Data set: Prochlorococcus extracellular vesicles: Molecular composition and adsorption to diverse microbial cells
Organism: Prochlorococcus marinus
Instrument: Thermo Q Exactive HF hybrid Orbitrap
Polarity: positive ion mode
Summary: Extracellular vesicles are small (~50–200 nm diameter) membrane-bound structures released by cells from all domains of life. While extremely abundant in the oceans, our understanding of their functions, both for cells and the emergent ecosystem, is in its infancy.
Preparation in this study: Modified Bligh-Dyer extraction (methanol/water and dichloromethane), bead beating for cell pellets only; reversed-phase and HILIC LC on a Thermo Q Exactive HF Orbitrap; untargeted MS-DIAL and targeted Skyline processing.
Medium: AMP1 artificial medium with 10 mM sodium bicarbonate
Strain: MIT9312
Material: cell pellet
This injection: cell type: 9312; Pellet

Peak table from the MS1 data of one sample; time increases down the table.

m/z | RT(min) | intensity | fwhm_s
116.107 | 2.28 | 6.0e5 | 10
328.233 | 2.28 | 1.4e5 | 6
385.342 | 2.28 | 9.3e4 | 7
212.033 | 2.28 | 8.5e4 | 35
184.133 | 2.28 | 7.7e4 | 15
344.316 | 2.28 | 7.7e4 | 5
156.138 | 2.29 | 5.4e5 | 7
99.092 | 2.29 | 2.5e5 | 21
155.107 | 2.29 | 1.7e5 | 10
123.117 | 2.29 | 1.0e5 | 14
160.133 | 2.29 | 8.8e4 | 33
564.359 | 2.29 | 8.4e4 | 6
235.090 | 2.29 | 7.8e4 | 13
96.064 | 2.29 | 7.1e4 | 42
105.066 | 2.29 | 6.4e4 | 38
623.250 | 2.31 | 3.9e5 | 7
350.196 | 2.31 | 3.3e5 | 7
284.207 | 2.31 | 1.6e5 | 5
167.154 | 2.31 | 1.5e5 | 152
198.149 | 2.31 | 1.3e5 | 27
209.138 | 2.31 | 1.1e5 | 7
210.170 | 2.31 | 1.0e5 | 6
214.180 | 2.31 | 9.2e4 | 26
243.134 | 2.31 | 7.7e4 | 7
274.057 | 2.31 | 6.0e4 | 24
215.125 | 2.32 | 7.1e5 | 6
116.071 | 2.32 | 4.9e5 | 6
178.108 | 2.32 | 3.6e5 | 7
520.333 | 2.32 | 3.5e5 | 7
193.144 | 2.32 | 3.3e5 | 6
245.186 | 2.32 | 2.7e5 | 22
267.180 | 2.32 | 2.7e5 | 7
184.170 | 2.32 | 2.6e5 | 11
289.162 | 2.32 | 2.5e5 | 6
186.149 | 2.32 | 2.5e5 | 9
200.089 | 2.32 | 2.4e5 | 6
218.175 | 2.32 | 1.9e5 | 7
342.121 | 2.32 | 1.4e5 | 7
355.132 | 2.32 | 1.4e5 | 6
142.123 | 2.32 | 1.3e5 | 13
244.154 | 2.32 | 6.9e4 | 6
167.118 | 2.32 | 6.8e4 | 41
95.044 | 2.32 | 6.3e4 | 18
221.170 | 2.34 | 6.8e5 | 7
245.136 | 2.34 | 4.4e5 | 8
481.262 | 2.34 | 2.3e5 | 7
237.105 | 2.34 | 1.7e5 | 8
177.077 | 2.34 | 1.2e5 | 20
153.139 | 2.34 | 1.1e5 | 148
441.332 | 2.34 | 1.1e5 | 7
233.038 | 2.34 | 9.3e4 | 8
95.086 | 2.34 | 9.1e4 | 28
150.128 | 2.34 | 8.4e4 | 41
114.103 | 2.34 | 8.1e4 | 44
134.079 | 2.34 | 8.0e4 | 8
97.040 | 2.34 | 8.0e4 | 43
152.093 | 2.34 | 7.5e4 | 16
194.104 | 2.34 | 7.1e4 | 38
182.173 | 2.34 | 7.0e4 | 39
173.082 | 2.34 | 6.9e4 | 7
153.113 | 2.34 | 6.8e4 | 35
197.103 | 2.34 | 6.6e4 | 7
102.075 | 2.34 | 6.6e4 | 13
149.071 | 2.34 | 6.6e4 | 9
213.110 | 2.34 | 6.5e4 | 8
192.088 | 2.34 | 6.4e4 | 30
170.154 | 2.34 | 6.4e4 | 12
159.113 | 2.34 | 6.3e4 | 26
150.091 | 2.34 | 6.1e4 | 23
230.175 | 2.34 | 6.1e4 | 6
395.363 | 2.34 | 6.0e4 | 7
323.057 | 2.34 | 5.7e4 | 9
223.154 | 2.36 | 4.4e5 | 6
295.111 | 2.36 | 2.0e5 | 7
158.118 | 2.36 | 1.2e5 | 19
358.207 | 2.36 | 7.7e4 | 5
314.217 | 2.37 | 1.7e5 | 7
219.113 | 2.37 | 1.7e5 | 8
415.254 | 2.37 | 1.4e5 | 6
516.302 | 2.37 | 1.3e5 | 7
202.086 | 2.37 | 1.1e5 | 7
347.226 | 2.37 | 6.7e4 | 4
191.031 | 2.37 | 6.3e4 | 4
437.236 | 2.39 | 4.4e5 | 8
265.189 | 2.39 | 1.7e5 | 38
453.210 | 2.39 | 1.5e5 | 8
233.165 | 2.39 | 6.4e4 | 4
226.180 | 2.40 | 6.5e5 | 8
371.228 | 2.40 | 4.3e5 | 7
244.191 | 2.40 | 3.7e5 | 7
311.106 | 2.40 | 3.7e5 | 7
409.184 | 2.40 | 3.0e5 | 5
266.173 | 2.40 | 1.7e5 | 6
314.181 | 2.40 | 1.0e5 | 5
257.074 | 2.40 | 9.0e4 | 6
111.075 | 2.40 | 8.5e4 | 25
208.170 | 2.40 | 8.2e4 | 40
221.128 | 2.40 | 7.2e4 | 43
166.123 | 2.40 | 6.3e4 | 7
128.071 | 2.40 | 6.1e4 | 39
